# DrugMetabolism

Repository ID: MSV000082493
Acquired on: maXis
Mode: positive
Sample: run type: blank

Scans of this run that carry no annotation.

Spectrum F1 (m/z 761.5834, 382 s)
101.071   46
184.073   999
185.076   55
758.568   32
759.570   24
761.591   204

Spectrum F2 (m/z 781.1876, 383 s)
146.981   24
184.073   999
185.076   60
723.492   45
778.548   29
779.547   21
781.188   64

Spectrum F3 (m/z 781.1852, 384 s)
146.981   21
184.073   999
185.075   64
599.498   35
723.499   39
778.531   24
781.188   72

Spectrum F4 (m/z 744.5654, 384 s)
87.059   33
147.059   24
184.073   999
186.077   52
258.162   27
281.052   37
326.975   28
341.024   23
355.072   38
392.292   23
429.110   26
503.098   24
601.523   76
602.528   46
603.528   47
605.554   46
606.542   24
685.450   31
703.464   26
705.495   34
742.576   96
744.554   250

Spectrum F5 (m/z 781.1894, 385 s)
146.981   39
184.073   999
185.075   48
599.506   46
600.502   29
723.488   39
778.541   36
781.185   58

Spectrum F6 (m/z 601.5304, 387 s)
141.907   26
178.996   45
248.929   34
250.256   41
262.250   26
264.835   48
280.948   50
299.167   35
302.236   26
317.055   53
319.231   29
371.772   38
413.176   54
416.661   48
504.209   29
545.553   41
561.021   44
564.398   35
565.013   45
598.439   40
599.195   44
601.526   999

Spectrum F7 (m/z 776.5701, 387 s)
114.067   59
140.905   23
146.980   30
184.073   999
185.075   90
355.069   25
371.104   40
385.268   120
386.281   37
387.288   45
392.298   76
595.473   66
599.491   27
635.559   31
719.477   27
723.499   48
731.524   35
772.586   74
773.565   31
774.538   54
774.589   48
776.561   57

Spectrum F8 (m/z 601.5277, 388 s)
90.974   25
117.957   52
141.089   40
266.848   31
298.353   26
311.152   47
316.228   37
462.860   32
482.990   25
533.949   28
537.542   30
542.061   43
562.995   26
563.165   27
565.421   22
588.390   26
598.334   25
598.384   50
598.500   44
599.516   59
601.527   999

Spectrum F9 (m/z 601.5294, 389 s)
115.962   36
184.076   41
193.085   39
198.857   37
264.271   43
315.120   33
372.123   34
420.000   43
423.908   39
434.750   38
446.760   46
467.277   32
499.355   41
504.337   34
521.267   34
558.502   52
571.156   55
575.717   36
590.330   46
597.351   51
598.311   32
601.526   999

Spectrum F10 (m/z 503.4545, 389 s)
148.934   91
201.018   118
235.991   91
289.166   70
328.801   89
356.682   84
447.275   58
455.987   60
492.836   113
501.224   94
501.282   79
501.385   96
503.461   999

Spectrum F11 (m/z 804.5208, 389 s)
146.979   22
184.073   999
185.076   34
621.478   36
745.472   34
746.480   23

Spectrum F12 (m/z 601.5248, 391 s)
216.925   21
282.965   34
344.239   38
351.145   40
502.339   28
516.869   24
541.031   29
557.498   57
558.502   20
559.123   45
560.895   35
585.514   40
598.318   30
598.363   30
598.472   42
598.603   38
599.307   49
599.507   23
601.525   999

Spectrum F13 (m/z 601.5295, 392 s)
114.062   51
121.097   62
133.098   57
206.873   32
226.191   52
228.992   33
239.135   59
249.078   34
257.786   56
264.275   43
276.877   36
295.906   38
306.870   41
362.171   31
400.317   56
451.257   34
469.834   33
485.997   34
553.471   36
599.407   37
599.504   37
601.528   999

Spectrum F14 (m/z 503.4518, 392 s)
118.084   368
133.108   402
184.883   287
218.901   436
295.064   344
332.836   356
333.009   368
378.066   276
432.339   184
438.066   241
445.421   230
467.400   264
471.492   402
483.369   436
500.361   379
501.250   368
501.356   999

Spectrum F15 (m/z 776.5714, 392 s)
145.101   27
146.981   41
184.073   999
185.091   28
196.115   22
371.099   22
385.274   185
392.291   56
447.122   24
494.341   24
595.470   31
599.502   56
635.538   50
637.534   33
638.554   34
720.464   26
723.495   52
772.518   39
773.641   33
774.553   57
774.612   29

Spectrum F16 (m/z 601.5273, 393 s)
109.101   48
187.904   46
197.999   37
198.869   38
230.055   44
254.815   44
258.890   44
264.275   33
270.124   35
286.960   35
287.167   27
309.184   31
483.358   42
487.415   31
510.409   38
554.164   44
557.501   44
587.637   33
598.180   27
598.390   25
598.632   22
601.533   999

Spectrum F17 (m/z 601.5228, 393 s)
133.101   27
195.166   21
249.150   28
250.246   22
256.920   23
283.000   27
300.239   34
342.196   26
404.147   20
420.793   26
421.227   20
435.294   24
442.317   24
453.191   20
479.333   34
557.479   22
559.492   27
581.284   25
599.323   65
599.416   22
599.505   37
601.525   999

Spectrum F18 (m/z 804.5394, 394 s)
146.979   45
184.073   999
185.076   73
599.506   34
621.488   75
622.487   37
625.518   31
745.475   92
746.480   64
804.551   391

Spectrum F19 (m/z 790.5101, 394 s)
164.009   20
184.072   999
185.077   86
186.075   24
649.523   34
651.531   24
725.565   21
747.488   44
786.603   265
787.606   219
788.613   162

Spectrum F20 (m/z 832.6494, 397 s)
146.980   115
184.073   999
623.495   48
627.571   46
641.794   32
645.491   67
646.496   135
647.508   72
648.510   57
649.511   145
650.512   125
651.524   39
769.485   84
770.485   83
771.489   97
772.498   47
774.499   60
806.554   40
828.552   157
829.547   145
830.562   334
832.658   269

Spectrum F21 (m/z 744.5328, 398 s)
83.060   24
121.105   26
126.000   23
143.009   21
168.064   26
184.074   999
203.177   23
203.866   21
319.151   23
415.046   30
527.334   24
599.506   22
599.544   21
601.509   79
601.545   47
615.499   40
672.632   26
725.608   22
741.458   22
741.538   33
742.618   26
742.726   26

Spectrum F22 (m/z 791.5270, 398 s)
86.096   30
124.989   21
164.007   58
184.073   999
185.080   75
265.268   20
463.228   34
627.540   44
649.518   133
650.511   40
651.530   31
653.544   59
667.534   26
747.491   63
748.503   37
782.579   21
787.610   270
788.532   31
788.611   269
789.612   77

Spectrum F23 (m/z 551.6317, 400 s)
142.939   190
149.097   69
251.091   95
269.820   105
278.209   98
279.191   87
282.276   67
294.256   67
298.346   64
299.348   82
385.098   80
409.313   80
427.238   108
507.980   62
508.423   64
516.273   69
523.812   82
529.462   118
541.673   90
549.405   103
549.505   82
551.633   999

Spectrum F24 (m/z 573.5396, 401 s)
80.946   80
102.089   88
236.240   94
265.195   94
319.223   72
327.329   61
338.789   77
344.776   91
347.031   69
368.262   86
404.337   75
463.967   61
478.325   75
508.034   58
514.258   80
525.984   75
532.984   52
550.313   75
571.389   75
571.450   63
571.534   88
573.535   999

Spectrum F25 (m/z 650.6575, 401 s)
122.105   95
139.050   88
158.152   110
164.143   75
218.148   73
252.270   148
264.268   999
265.277   216
311.200   88
331.221   85
377.939   80
465.346   75
518.356   83
590.487   73
602.664   88
612.614   118
630.611   181
631.638   98
632.629   530
633.638   447
647.568   88
648.455   146

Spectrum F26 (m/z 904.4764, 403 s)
117.961   95
184.885   98
246.903   104
305.978   721
400.736   107
415.177   83
518.358   89
543.499   86
595.463   98
735.568   101
773.522   83
783.557   107
832.571   86
832.654   119
835.706   116
885.606   167
897.817   83
900.560   140
901.633   86
901.679   104
902.470   134
904.475   999

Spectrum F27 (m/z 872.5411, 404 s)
123.041   74
146.977   79
247.173   83
526.236   74
577.438   92
621.485   164
622.488   180
641.509   189
703.429   74
703.570   85
735.434   85
742.499   79
745.480   301
746.498   85
747.470   110
748.474   92
749.535   90
804.548   999
805.550   348
806.663   108
868.690   74
872.530   211

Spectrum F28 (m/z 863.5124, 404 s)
146.981   221
148.983   69
184.074   76
200.126   78
233.167   80
313.267   94
342.772   72
615.494   72
621.486   250
622.506   92
725.546   212
745.472   282
782.580   130
804.552   999
805.567   326
806.436   72
806.560   141
808.583   112
810.572   83
847.984   72
860.624   98
863.516   96

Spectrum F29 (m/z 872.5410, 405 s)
146.985   149
293.976   94
301.139   84
367.285   79
423.158   84
465.411   82
526.338   144
549.535   89
554.282   89
599.500   101
621.490   211
622.494   146
623.492   122
745.483   178
746.466   202
747.478   82
799.877   91
804.553   999
805.555   624
830.545   79
868.473   137
869.534   110

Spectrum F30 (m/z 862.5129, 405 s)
204.183   156
283.993   163
292.010   132
520.516   135
599.510   135
621.485   352
622.482   190
677.515   125
688.864   129
725.563   122
745.480   295
746.486   325
799.506   125
804.555   924
805.431   152
805.562   728
806.638   186
823.296   132
858.608   349
859.613   261
860.629   498
862.510   999

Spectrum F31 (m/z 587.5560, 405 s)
119.956   250
123.055   242
177.166   411
250.005   153
269.155   177
285.099   145
339.236   177
409.190   193
429.376   209
527.483   242
548.605   250
567.451   298
584.558   161
584.687   161
585.284   225
585.373   290
585.483   161
585.536   999

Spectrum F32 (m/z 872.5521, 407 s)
184.071   102
275.969   85
407.341   100
517.267   87
621.481   177
641.515   122
643.358   77
745.490   397
746.460   112
749.502   92
791.837   77
804.557   999
805.463   97
805.567   320
805.766   80
806.564   202
806.665   125
808.579   120
808.661   167
812.531   205
813.518   90
869.517   95

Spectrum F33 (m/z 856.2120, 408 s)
146.984   100
158.987   88
184.071   161
239.096   95
283.799   320
355.073   297
357.065   135
371.105   135
372.099   90
373.099   150
431.085   90
447.122   88
568.332   90
577.522   104
759.483   114
784.544   112
804.557   394
852.261   90
852.516   93
853.247   154
854.568   244
856.208   999

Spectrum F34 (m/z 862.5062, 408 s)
146.984   57
184.075   46
364.726   62
542.474   51
584.955   50
618.968   56
621.454   60
622.496   116
739.469   62
745.490   150
746.489   133
749.487   59
804.555   999
805.563   318
806.561   163
806.638   73
808.608   51
858.198   206
859.198   142
859.599   158
860.210   65
862.511   184

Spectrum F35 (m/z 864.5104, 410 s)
146.981   128
184.056   74
213.043   158
311.293   81
313.272   109
450.746   79
451.265   77
478.330   84
485.214   77
527.334   77
621.490   286
745.476   256
746.483   197
749.496   107
804.554   999
805.551   755
806.566   105
807.574   74
807.660   77
862.439   142
862.500   439
864.509   218

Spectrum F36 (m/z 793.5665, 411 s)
146.984   93
164.009   142
164.920   62
184.073   999
203.180   134
257.884   70
283.154   69
305.241   69
355.071   65
627.529   115
628.546   80
649.522   109
650.523   77
652.529   65
653.551   112
666.485   72
723.499   64
725.521   85
747.501   93
782.575   134
790.540   589
791.538   241

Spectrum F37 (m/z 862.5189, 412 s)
184.069   138
270.021   93
358.813   96
442.152   101
515.263   93
527.255   104
543.144   104
599.521   109
601.509   93
621.481   418
622.494   249
641.510   91
745.476   252
746.473   342
780.264   104
798.593   88
804.549   999
805.545   680
806.554   249
812.503   99
858.600   218
862.512   877

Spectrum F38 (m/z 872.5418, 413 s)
185.079   80
314.955   57
369.235   61
399.028   59
407.325   59
464.226   76
480.458   64
621.490   196
622.494   177
635.069   64
745.481   217
746.486   225
804.373   87
804.558   999
805.549   736
806.566   201
808.578   134
812.539   69
868.557   87
869.546   101
870.491   130
872.539   366

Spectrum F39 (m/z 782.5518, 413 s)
184.073   999
185.076   49

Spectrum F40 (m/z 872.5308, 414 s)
136.049   69
342.311   67
478.323   76
621.477   164
622.485   158
625.513   69
629.537   67
642.523   63
703.578   80
727.618   89
745.475   149
746.484   197
804.550   999
805.547   335
806.561   257
807.565   80
808.626   149
812.502   67
856.471   78
869.041   65
870.555   69
872.540   264

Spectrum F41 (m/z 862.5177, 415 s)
313.267   61
599.505   90
601.504   102
621.482   249
654.547   57
691.456   59
725.551   57
745.482   459
746.450   56
746.496   153
747.486   80
804.549   999
805.564   544
807.589   79
808.596   161
809.593   72
811.641   66
840.533   54
858.592   126
859.684   56
860.249   62
862.509   737

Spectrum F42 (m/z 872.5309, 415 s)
81.031   67
146.984   65
160.112   55
481.246   49
494.241   52
526.324   59
600.504   97
622.488   152
647.579   60
703.580   57
745.470   176
746.491   85
749.514   62
754.493   51
804.549   999
805.554   269
806.555   171
807.561   51
808.582   65
812.523   54
814.518   52
868.676   76

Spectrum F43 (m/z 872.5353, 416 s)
184.071   61
185.077   56
203.053   58
261.038   58
526.329   60
599.499   56
621.486   260
622.482   82
623.495   58
745.475   237
752.574   58
804.548   999
805.550   416
806.567   116
807.572   75
808.568   63
813.513   105
862.508   60
868.531   71
869.774   67
870.628   63
872.540   372

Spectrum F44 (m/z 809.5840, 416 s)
146.981   39
184.073   999
185.077   44
600.506   29
622.487   111
623.493   39
625.516   27
746.485   97
747.475   53
749.505   21
804.560   25
805.559   241
806.568   162
807.578   90
809.589   176

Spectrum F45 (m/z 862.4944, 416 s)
301.078   61
430.088   70
504.346   73
621.489   287
622.484   97
623.478   73
656.422   73
705.551   59
725.697   82
727.556   59
732.361   61
745.476   367
746.475   136
747.496   90
749.518   95
799.519   85
804.549   999
805.490   61
805.557   431
806.571   172
810.219   71
858.584   66

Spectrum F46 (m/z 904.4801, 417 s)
243.996   83
268.000   69
279.149   90
305.976   273
306.978   104
351.252   69
357.120   72
365.170   79
506.238   76
563.267   67
602.246   79
649.479   88
667.464   74
707.482   86
712.411   65
753.347   74
773.541   69
783.562   88
804.537   215
886.470   86
902.622   69
904.477   999

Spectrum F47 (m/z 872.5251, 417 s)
86.101   76
223.096   76
275.967   60
277.973   61
340.130   65
539.045   69
621.489   197
622.482   83
626.510   63
745.484   264
746.502   67
756.544   76
804.553   999
805.558   446
806.570   125
812.551   61
813.542   61
826.494   67
866.533   63
869.553   60
870.421   110
872.536   262

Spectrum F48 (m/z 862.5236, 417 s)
208.891   77
384.861   86
409.259   86
479.332   111
543.476   91
621.482   272
622.490   109
623.488   217
633.515   82
675.521   140
676.527   111
745.474   213
746.484   233
799.528   120
804.554   999
805.558   412
806.535   95
808.578   118
858.596   129
859.363   122
859.599   190
860.595   172

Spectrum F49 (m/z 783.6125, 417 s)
184.073   999
185.076   47

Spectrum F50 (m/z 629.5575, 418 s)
159.961   98
216.922   107
237.157   67
281.047   98
306.824   61
371.239   89
388.761   92
461.115   58
468.369   104
478.326   77
515.464   70
528.151   116
587.418   110
590.985   58
601.973   80
626.316   61
626.437   95
626.473   77
626.556   61
627.272   55
627.407   83
629.555   999

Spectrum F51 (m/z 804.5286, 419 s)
86.095   104
146.980   335
184.073   797
185.076   71
313.274   74
478.330   28
489.239   44
599.510   113
600.520   36
621.487   999
622.489   386
623.491   77
624.494   27
625.518   55
745.478   793
746.484   260
747.177   26
747.482   92
749.514   58
750.514   26
782.581   28
802.575   34

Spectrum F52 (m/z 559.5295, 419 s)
200.947   813
221.114   836
253.878   441
257.157   999
383.248   882
519.257   581
546.633   464
556.411   604
556.510   743
557.363   418
557.827   581

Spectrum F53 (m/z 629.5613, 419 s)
123.035   110
141.051   59
224.135   110
247.168   59
249.897   77
258.817   69
262.256   74
309.326   56
317.001   72
415.817   59
469.269   61
481.245   72
491.403   87
543.950   66
585.249   84
585.539   181
586.534   64
588.268   66
612.558   64
626.461   66
627.551   135
629.561   999

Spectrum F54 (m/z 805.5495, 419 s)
86.095   37
146.980   231
147.982   23
184.073   775
185.074   51
478.338   32
526.332   35
599.501   106
600.507   42
621.487   680
622.487   183
623.493   44
625.525   47
626.525   27
745.394   25
745.481   535
746.478   248
747.478   47
749.509   28
782.572   30
803.230   24
805.556   999

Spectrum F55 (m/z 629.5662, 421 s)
178.158   66
223.065   87
291.041   59
294.941   47
325.170   56
355.078   52
361.172   52
391.297   52
408.303   71
461.251   71
466.997   106
562.970   54
566.983   101
568.394   82
568.971   54
569.387   80
584.384   40
585.523   78
587.522   47
627.023   47
627.239   59
629.558   999

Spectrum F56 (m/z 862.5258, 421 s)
146.986   80
190.165   65
197.079   70
362.055   61
577.026   89
577.520   67
621.488   307
622.483   125
627.536   94
675.534   83
726.567   76
745.478   343
746.483   159
782.563   76
804.548   999
805.557   480
806.555   135
810.588   61
858.565   81
858.615   70
859.587   132
860.618   101

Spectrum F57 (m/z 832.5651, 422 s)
146.982   98
184.073   359
447.213   47
575.496   51
625.522   80
645.495   65
646.494   52
647.496   346
648.508   133
649.522   138
664.912   47
707.441   47
769.477   70
770.472   65
771.492   229
772.496   79
773.512   224
776.526   103
825.011   50
828.552   101
829.557   114
830.568   999

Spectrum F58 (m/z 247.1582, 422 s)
100.957   59
124.087   999
125.089   63
135.981   57
165.107   101
189.096   53
189.119   76

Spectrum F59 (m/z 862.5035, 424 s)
146.983   101
287.993   105
346.955   97
474.186   71
479.247   64
592.677   66
607.778   64
621.479   157
622.495   96
704.770   88
745.472   255
746.468   62
749.536   60
799.539   71
804.550   999
805.476   66
805.558   356
806.541   69
808.590   150
824.473   66
842.995   79
862.507   536

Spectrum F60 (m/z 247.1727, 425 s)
80.948   59
124.086   999
124.121   65
125.090   204
148.087   63
186.074   61
189.112   48
204.075   38
206.143   109
235.894   40

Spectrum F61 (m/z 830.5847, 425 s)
93.068   172
146.983   439
164.999   200
184.072   483
240.167   156
370.274   164
625.536   208
645.484   220
646.477   172
647.497   999
648.508   248
649.516   315
769.493   200
771.493   515
772.486   379
773.126   172
773.510   455
783.575   208
804.552   264
805.565   224
809.015   200
828.563   599

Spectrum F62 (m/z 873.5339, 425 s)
184.072   65
206.950   69
407.437   71
431.198   75
478.331   201
504.352   77
523.175   69
621.478   234
622.484   146
623.509   169
726.571   73
745.468   130
746.484   95
747.517   104
756.983   83
793.266   77
795.389   67
804.552   999
805.552   585
806.564   242
808.591   130
812.510   69

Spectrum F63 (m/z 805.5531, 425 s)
86.096   41
146.981   209
157.094   29
184.072   999
185.080   42
313.271   77
478.331   26
490.240   20
599.504   143
600.508   42
621.483   650
622.492   255
623.499   102
624.483   28
625.507   37
626.515   32
745.478   686
746.482   292
747.479   76
749.501   40
805.557   970
